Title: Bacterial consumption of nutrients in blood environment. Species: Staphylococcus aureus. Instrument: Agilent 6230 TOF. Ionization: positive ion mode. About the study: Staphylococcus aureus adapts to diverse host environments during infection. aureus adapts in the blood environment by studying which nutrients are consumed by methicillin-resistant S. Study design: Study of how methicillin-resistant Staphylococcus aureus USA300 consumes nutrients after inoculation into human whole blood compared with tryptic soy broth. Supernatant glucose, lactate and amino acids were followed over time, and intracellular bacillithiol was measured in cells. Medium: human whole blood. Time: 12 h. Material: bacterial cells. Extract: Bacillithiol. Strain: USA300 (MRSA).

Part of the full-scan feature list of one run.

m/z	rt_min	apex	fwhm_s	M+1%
246.068	12.97	2.2e4	20	-
317.130	12.97	2.1e4	7	-
123.569	12.97	1.1e4	12	-
144.117	12.97	9.4e3	5	-
125.550	12.97	7.7e3	5	-
116.062	12.98	3.1e4	14	-
210.095	12.98	2.5e4	22	-
223.125	12.98	2.0e4	32	-
222.104	12.98	1.2e4	12	-
132.100	12.98	1.1e4	11	-
177.080	13.00	1.7e4	27	-
236.094	13.00	1.6e4	28	-
204.049	13.00	9.0e3	21	-
158.006	13.02	4.9e4	43	-
224.123	13.02	2.1e4	6	-
200.178	13.02	1.4e4	8	-
276.993	13.02	1.3e4	18	-
250.109	13.02	1.2e4	7	-
158.162	13.02	1.2e4	8	-
241.110	13.03	5.1e4	159	-
221.067	13.03	3.7e4	49	-
132.139	13.03	2.3e4	22	-
277.166	13.03	1.5e4	7	-
327.688	13.03	1.5e4	5	-
171.084	13.03	1.2e4	9	-
265.110	13.05	4.5e4	21	-
259.645	13.05	3.9e4	7	-
223.072	13.05	2.7e4	33	-
104.106	13.05	2.5e4	185	-
235.083	13.05	2.0e4	43	-
310.206	13.05	1.5e4	88	-
322.192	13.05	1.4e4	13	-
437.577	13.05	1.4e4	6	-
269.114	13.07	4.6e4	22	-
149.599	13.07	3.0e4	5	-
229.112	13.07	3.0e4	13	-
461.257	13.07	2.2e4	7	82
352.210	13.07	2.0e4	7	43
257.132	13.07	1.4e4	43	-
250.107	13.07	1.3e4	35	-
416.543	13.07	1.3e4	6	-
511.599	13.07	8.9e3	4	86
496.616	13.07	7.9e3	4	93
221.117	13.08	5.0e4	197	-
605.331	13.08	3.9e4	7	67
175.024	13.08	3.4e4	38	-
211.097	13.08	2.5e4	4	-
404.562	13.08	2.5e4	7	-
318.184	13.08	2.5e4	7	49
366.230	13.08	2.2e4	7	45
256.129	13.08	2.2e4	7	-
217.114	13.08	2.1e4	185	-
237.095	13.08	2.0e4	22	-
747.915	13.08	1.8e4	8	95
234.809	13.08	1.5e4	6	-
216.156	13.08	1.5e4	6	-
271.106	13.08	1.4e4	7	-
351.706	13.08	1.4e4	7	-
330.711	13.08	1.1e4	4	-
293.173	13.08	1.1e4	16	-
616.322	13.08	1.0e4	5	-
289.514	13.08	9.1e3	4	-
323.184	13.08	8.9e3	9	-
467.594	13.08	8.6e3	5	-
694.144	13.08	8.4e3	33	-
127.123	13.10	2.7e4	11	-
235.140	13.10	1.6e4	6	-
233.072	13.10	1.5e4	10	-
561.300	13.10	1.3e4	6	-
857.754	13.10	1.3e4	22	-
560.975	13.10	1.2e4	7	-
103.089	13.12	4.1e4	30	-
182.071	13.12	2.6e4	85	-
285.080	13.12	1.2e4	8	-
580.315	13.12	1.1e4	25	-
323.044	13.12	9.3e3	59	-
249.211	13.12	8.3e3	8	-
218.176	13.12	8.2e3	4	-
129.031	13.13	1.4e4	10	-
73.586	13.13	1.1e4	5	-
170.075	13.13	9.4e3	22	-
329.525	13.15	3.0e4	8	57
857.463	13.15	2.1e4	11	-
493.780	13.15	1.7e4	7	63
305.105	13.15	8.5e3	4	-
86.058	13.15	7.7e3	52	-
557.809	13.17	4.2e4	8	65
453.244	13.17	1.8e4	11	68
362.209	13.17	1.5e4	7	-
372.212	13.18	4.2e4	8	84
586.342	13.18	2.9e4	8	73
451.243	13.18	2.3e4	9	67
192.047	13.18	1.8e4	8	-
303.243	13.18	1.4e4	6	-
524.296	13.18	1.4e4	9	-
427.561	13.18	1.4e4	6	58
568.802	13.18	1.3e4	7	79
676.354	13.18	1.2e4	11	-
241.808	13.18	1.2e4	5	-
279.096	13.18	9.3e3	11	-
